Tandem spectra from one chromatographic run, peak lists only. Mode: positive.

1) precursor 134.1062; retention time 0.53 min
mz,intensity
87.0994,100
86.0960,40
134.1069,8

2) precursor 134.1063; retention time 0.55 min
mz,intensity
87.0992,100
86.0959,48
134.1062,6
88.1021,4

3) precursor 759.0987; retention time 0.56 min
mz,intensity
622.0305,100
121.0642,33
138.0925,30
623.0326,20
539.9938,8
176.0678,6
331.9523,5
139.0929,5
336.9555,5
558.0188,5

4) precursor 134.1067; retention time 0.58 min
mz,intensity
87.0994,100
86.0965,46
134.1059,8

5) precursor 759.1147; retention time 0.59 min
mz,intensity
622.0298,100
138.0906,45
121.0643,27
623.0336,17
139.0936,6
540.0012,5
558.0161,5
624.0298,4

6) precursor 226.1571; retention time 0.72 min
mz,intensity
226.1536,100
209.1278,62
204.9651,13
125.0669,11
210.1299,10
186.9572,9
116.0633,8
96.0814,8
160.0865,7
90.9755,6
151.1122,6
163.0903,6
128.9473,6
129.9774,6
209.0339,6
222.9223,6
83.0469,6
157.0327,5
214.9985,5
154.0721,5
156.9982,5
147.1227,5

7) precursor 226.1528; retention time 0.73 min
mz,intensity
226.1534,100
209.1284,25
210.1335,15
147.0795,7
154.0662,7
204.0218,6
116.9712,6
183.1128,6
211.1280,6
145.9529,5
179.9791,5
84.9592,5
125.0680,5
113.9704,5
209.9557,5
85.0997,5
161.0566,5
122.9868,4
161.9656,4
186.9542,4
207.9570,4
197.0988,4

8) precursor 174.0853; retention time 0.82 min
mz,intensity
154.9664,100
114.0615,71
144.9561,42
167.9429,37
93.0359,31

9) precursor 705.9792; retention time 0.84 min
mz,intensity
644.0117,100
705.9841,32
645.0355,18
602.0206,15
244.9987,8
702.7327,7
172.8797,7
384.4078,7
187.0490,5
353.0052,5
517.9905,5
538.0159,5
617.9651,5
398.9164,4
528.8444,4
145.1015,4
641.1586,4
642.7902,4
688.2775,4

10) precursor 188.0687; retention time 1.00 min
mz,intensity
188.0688,100
181.9490,26
163.9421,15
177.0249,13
136.9513,12
144.0982,9
167.0128,9
118.9352,8
128.9540,7
134.0137,7
141.9588,6
119.9677,5

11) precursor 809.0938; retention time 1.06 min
mz,intensity
644.0052,100
644.0594,14
514.6592,14
645.0042,13
490.0757,12
188.0654,10
405.1214,9
532.1509,9
622.0180,8
572.1417,8
638.9414,8
762.2271,8
528.0458,8
676.0378,8
396.9414,7
541.8766,7
392.9586,7
564.1583,7
186.9968,7
341.9969,7
476.5761,7
405.0734,6

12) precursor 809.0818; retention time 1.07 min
mz,intensity
644.0126,100
188.0675,46
645.0204,20
644.0618,18
405.0804,12
260.0024,11
649.1842,10
166.0833,9
448.5237,9
775.1698,9
607.5455,8
190.0711,8
729.1202,8
561.6556,8
543.7015,7
716.4474,7
196.0630,7
744.1318,7
801.8068,7
189.0535,6
249.9300,6
405.9739,6

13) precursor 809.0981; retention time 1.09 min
mz,intensity
644.0143,100
188.0691,18
643.9557,16
369.0197,13
645.0077,12
644.9505,12
624.0223,11
187.9986,10
370.0121,10
478.0592,10
282.9620,9
535.5720,9
575.1990,9
317.0379,9
591.1340,8
473.5326,8
362.0717,8
601.7620,8
267.9360,7
773.9407,7
372.1935,6
473.9521,6

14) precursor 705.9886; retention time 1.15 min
mz,intensity
644.0157,100
645.0095,21
602.0336,14
378.1214,11
230.9791,10
606.9111,10
188.0702,9
600.1974,9
643.7935,8
504.4465,8
622.0400,8
417.9800,7
482.8394,7
467.9011,6
644.9606,6
217.0251,6
610.7520,6
673.0392,6
559.0571,6
703.2643,6
616.7519,5
623.0189,5

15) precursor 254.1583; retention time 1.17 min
mz,intensity
254.1613,100
195.1119,36
232.0967,9
213.9222,8
196.0969,7
125.0739,6
237.1400,6

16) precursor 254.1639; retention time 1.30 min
mz,intensity
254.1603,100
195.1123,52
238.9379,15
196.1105,13
149.1080,12
161.0050,12
239.1500,11
138.0921,8
167.1192,8
197.1127,8
234.9502,7
212.8710,7
219.0704,6
199.0012,6
211.9713,6
113.9671,6
149.1291,6
194.1288,5

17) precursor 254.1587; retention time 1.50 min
mz,intensity
254.1604,100
195.1132,84
125.0696,20
200.9471,9
153.0640,7
219.2049,7
102.9668,7
245.9104,6
168.1191,6
196.1153,5
208.8388,5
143.0808,5
197.9700,5
237.1313,5
197.1244,4
198.9332,4
183.0906,4
198.9569,4

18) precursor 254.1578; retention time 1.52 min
mz,intensity
195.1129,100
167.1205,19
196.1113,18
213.9182,17
207.1161,12
210.9721,11
84.9598,10
196.9191,9
215.9981,9
225.9957,6

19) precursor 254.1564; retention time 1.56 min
mz,intensity
195.1124,100
254.1589,79
167.1158,17
196.1277,11
207.1208,10
249.8860,9
173.1119,9
114.0611,8
231.9386,7
193.0965,7
209.9518,7
168.9249,7
187.9271,6
239.1491,5
157.1887,5
234.9472,5

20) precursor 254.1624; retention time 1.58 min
mz,intensity
195.1125,100
254.1614,97
167.1127,14
121.0620,6
207.1117,6
198.9271,6
216.9294,6
142.0992,6
97.0752,5
246.0784,5
196.1047,5
104.1181,5
138.0875,5
204.0891,4
164.0630,4

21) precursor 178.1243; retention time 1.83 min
mz,intensity
178.1213,100
119.0469,21
158.9603,12
91.0550,4
131.0018,4
176.0450,4
154.9412,3
161.0607,3

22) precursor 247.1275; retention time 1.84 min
mz,intensity
247.1304,100
201.1221,52
86.0952,24
132.0998,15
141.0941,7
204.0759,7
173.0370,6
192.0361,6
221.9054,6
226.0524,5
196.9393,4
206.0025,4
205.8934,4

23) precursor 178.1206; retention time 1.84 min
mz,intensity
178.1215,100
119.0495,47
158.9655,10
159.0109,10
159.9489,9
150.0140,8
84.0437,7
166.0397,6
149.0310,4
167.0195,4

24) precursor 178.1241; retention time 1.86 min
mz,intensity
178.1221,100
119.0488,18
154.9470,8
145.0287,7
101.9734,6
124.9979,6
149.0118,6
160.0705,6
158.9626,6
124.0731,5
131.0025,4

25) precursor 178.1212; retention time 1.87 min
mz,intensity
178.1233,100
119.0490,16
91.0547,14
155.9747,4
167.0123,4
141.9383,3
149.0096,3
142.9552,2

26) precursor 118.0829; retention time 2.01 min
mz,intensity
118.0853,100
83.0508,11

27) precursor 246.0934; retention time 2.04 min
mz,intensity
173.0708,100
200.0933,74
246.0964,55
155.1123,49
132.1008,42
230.0749,36
155.0533,31
244.0371,31
178.9281,28
199.0796,26
200.0220,25
221.9801,23
96.0788,20
159.1204,20
127.0077,19

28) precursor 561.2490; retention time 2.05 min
mz,intensity
561.2534,100
302.0980,32
415.1789,26
173.0587,18
130.0485,18
102.0522,17
147.0757,15
520.0950,11
477.7303,10
182.0134,10
303.1113,9
387.1878,9
297.0851,9
187.1072,9
205.0708,8
274.0962,8
342.1255,7
197.1208,7
298.1464,7
170.0495,7
191.0642,7
312.9955,7

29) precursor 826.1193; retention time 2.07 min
mz,intensity
622.0300,100
205.0965,29
188.0691,20
623.0288,16
477.9908,11
540.0067,10
146.0635,7
289.9406,5
189.0686,4
367.0552,4

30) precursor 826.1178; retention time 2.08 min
mz,intensity
622.0284,100
205.0963,34
188.0719,18
623.0362,17
189.0752,5

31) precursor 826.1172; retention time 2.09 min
mz,intensity
622.0276,100
205.0970,33
188.0704,24
623.0308,14
540.0031,6

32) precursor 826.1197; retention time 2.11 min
mz,intensity
622.0306,100
205.0966,24
188.0704,21
623.0317,17
540.0048,6
146.0591,5

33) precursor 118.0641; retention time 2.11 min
mz,intensity
118.0647,100
85.0068,5

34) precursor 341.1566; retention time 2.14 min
mz,intensity
341.1566,100
282.1078,32
236.1013,24
192.0757,21
218.0947,11
264.0964,11
220.1063,10
240.1071,10
181.0607,10
135.0554,8
153.0670,8
220.0688,6
237.1037,5
163.0517,4
205.0729,4
136.0600,4
241.1132,3
180.0806,3
219.0997,3
335.1241,3
86.0959,2
221.1170,2

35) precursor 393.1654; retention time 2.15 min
mz,intensity
205.0969,100
188.0699,97
146.0603,36
189.0722,14
206.1002,11
144.0792,9
159.0916,6
391.1967,4

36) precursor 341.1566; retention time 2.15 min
mz,intensity
341.1557,100
282.1088,23
218.0928,20
236.1027,15
181.0617,14
192.0754,13
135.0603,10
220.1051,9
195.1124,8
264.0944,8
154.0696,7
238.0792,6
102.0574,6
240.1027,5
339.2088,5
237.1063,5
153.0679,4
167.0657,4
154.9924,4
159.0313,3
163.0609,3
125.0821,3

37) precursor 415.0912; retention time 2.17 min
mz,intensity
415.0912,100
245.0319,56
263.0460,27
227.0197,26
141.0222,18
203.0255,12
216.1319,10
110.0616,10
360.3442,9
201.1207,9
270.0425,9
238.0241,9
204.0998,8
217.0732,8
267.0483,8
356.0877,8
367.0521,8
323.1697,7
159.0365,7
174.0527,7
384.1787,7
210.1124,7

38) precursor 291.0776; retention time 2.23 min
mz,intensity
289.0891,100
231.0814,15
269.0555,10
271.9996,9
203.0891,9
98.0613,7
227.1185,7
168.0821,7
248.0559,7
273.1361,6
192.0118,6
229.1559,6
245.0905,6
272.1687,6
189.0995,5
177.0450,5
232.0820,5
268.9977,5
189.0445,5
189.0719,5
261.1113,5
267.0216,5

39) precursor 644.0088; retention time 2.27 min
mz,intensity
644.0168,100
182.0933,13
518.7247,12
316.9379,12
253.0722,11
596.2022,11
222.1098,10
232.1055,10
456.9957,10
538.9750,10
239.1393,10
342.1284,10
498.1764,10
277.0566,9
126.0532,9
201.0192,9
354.1699,8
401.1687,8
602.0341,8
641.0081,8
263.9532,8
456.2192,8

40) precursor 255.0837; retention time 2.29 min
mz,intensity
255.0833,100
177.1169,16
229.0335,12
133.0877,12
189.0704,11
239.1565,8
136.0519,7
192.1032,7
195.9963,7
180.0805,7
84.0765,6
225.1087,6
236.0339,6

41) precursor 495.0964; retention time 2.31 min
mz,intensity
361.0591,100
227.0198,20
245.0302,14
165.0223,12
362.0563,9
343.0541,8
438.2053,8
201.0518,8
147.0103,7
363.0553,7
375.2504,6
183.0381,5
191.0001,5
344.0523,5
475.2636,5
229.1519,5
323.1615,5
383.1399,4
204.0132,4
410.2202,4
187.1458,4
293.1389,4

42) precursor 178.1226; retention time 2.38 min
mz,intensity
178.1197,100
121.0642,16
172.9514,9
162.9687,7
119.0488,7
121.0880,7
84.9594,6

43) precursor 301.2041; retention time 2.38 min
mz,intensity
283.1741,100
89.0592,30
133.0849,25
177.1123,15
284.1805,10

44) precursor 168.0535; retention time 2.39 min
mz,intensity
168.0540,100
126.0440,15
139.0513,12
163.0314,9
127.8453,8
84.9573,7
162.0108,6
146.0396,5
125.9547,5
93.0331,4
125.9867,4
142.0395,4
146.0579,4
85.0659,3
141.9772,3
124.0849,3
164.9610,2

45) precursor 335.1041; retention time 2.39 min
mz,intensity
335.1040,100
333.1146,80
233.0686,21
207.0512,9
284.0659,7
275.1097,6
247.0943,6
333.0764,6
141.9509,6
221.0574,6
314.9936,5
243.0960,5
296.9360,5
151.0284,5
333.1968,5
86.0605,5
164.0830,4
203.0573,4
280.0221,4
85.0617,4
277.1272,4
324.1526,4

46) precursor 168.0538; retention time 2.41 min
mz,intensity
168.0538,100
84.9587,24
139.0513,17
126.0447,7
131.0553,6
102.9743,6
148.0627,5
145.0162,4
114.9696,4
142.9632,4
126.9874,4
146.0546,4
129.0992,4
163.0252,3
149.9604,3

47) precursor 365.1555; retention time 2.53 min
mz,intensity
363.1628,100
365.1573,66
305.1573,7

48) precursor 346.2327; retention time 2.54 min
mz,intensity
327.2000,100
89.0593,56
133.0847,54
328.2046,36
177.1114,20
344.2334,8
329.2051,6
239.1509,6

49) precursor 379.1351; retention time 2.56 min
mz,intensity
379.1325,100
377.1410,73
320.1378,7
221.0661,6
321.1151,6
166.9482,6
303.1170,5
293.8755,5
236.0939,5
353.1028,5
251.0789,5
205.0755,4
283.1210,4
319.1351,4
110.0694,4
355.0782,4
189.0452,4
189.0840,4
100.9907,4
319.6680,4
326.1681,4
247.0285,4

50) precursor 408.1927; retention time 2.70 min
mz,intensity
408.1927,100
349.1839,51
350.1830,6

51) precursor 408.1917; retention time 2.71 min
mz,intensity
408.1928,100
349.1830,52
350.1830,8
351.1877,3

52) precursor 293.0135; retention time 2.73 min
mz,intensity
293.0118,100
249.0459,9
270.0189,8
145.9978,8
209.0943,8
258.9683,7
195.0869,6
158.0575,6
213.0440,6
291.0902,5
250.0059,5
246.1400,5
282.0471,5
158.9766,5
221.0658,5
225.0523,5
159.0745,4
187.1134,4
209.1687,4

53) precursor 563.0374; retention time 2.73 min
mz,intensity
293.0133,100
294.0139,14
295.0098,14
311.0238,5

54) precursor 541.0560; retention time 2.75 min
mz,intensity
271.0316,100
156.0110,43
272.0339,12
273.0260,9

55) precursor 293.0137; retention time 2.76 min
mz,intensity
293.0138,100
195.0335,13
162.0856,10
251.0139,10
243.0437,9
115.0556,9
186.0037,8
189.1019,8
109.0404,8
123.1173,8
172.0735,7
114.0893,6
155.0623,6
87.1002,6
268.1720,6
271.9577,5
108.0459,5
202.1088,5
276.1505,5
275.0395,5
161.9341,4
186.0869,4

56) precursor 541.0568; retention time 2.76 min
mz,intensity
271.0311,100
156.0109,33
272.0340,15
273.0256,8
158.0074,4

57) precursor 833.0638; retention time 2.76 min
mz,intensity
293.0141,100
563.0369,17
295.0111,13
294.0148,12
564.0367,6
292.9736,4

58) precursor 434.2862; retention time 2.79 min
mz,intensity
415.2542,100
89.0594,35
432.2809,33
133.0854,32
416.2566,24
177.1115,17
371.2265,5
417.2561,5
221.1363,5

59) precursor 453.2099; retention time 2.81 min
mz,intensity
451.2146,100
393.2082,11
453.2135,10

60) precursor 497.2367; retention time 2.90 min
mz,intensity
495.2411,100
497.2382,11
437.2377,10

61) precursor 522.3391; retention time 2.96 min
mz,intensity
503.3058,100
520.3327,92
133.0852,43
89.0596,38
177.1115,24
504.3072,22
505.3118,5
221.1376,5

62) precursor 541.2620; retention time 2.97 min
mz,intensity
541.2617,100
539.2662,98
481.2598,9
246.1066,6

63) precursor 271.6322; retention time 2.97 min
mz,intensity
249.1168,100
251.0830,47
233.0699,44
207.0537,44
89.0578,43
227.1033,33
205.0951,30
218.0978,26
161.0690,24
145.0187,19
228.1052,17
263.0536,16
163.0249,14
152.0578,13
183.0777,13
219.1064,13
247.0311,13
252.0821,13
209.0849,12
231.0210,12
151.0188,11
169.0760,11

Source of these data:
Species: Homo sapiens
Mass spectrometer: maXis impact HD
Method: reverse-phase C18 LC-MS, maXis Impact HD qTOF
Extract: 90% ethanol-water
Material: stool (fecal swab)
Title: American Gut Phase 1 - Metabolomics
Keywords: human, stool, fecal, metabolome
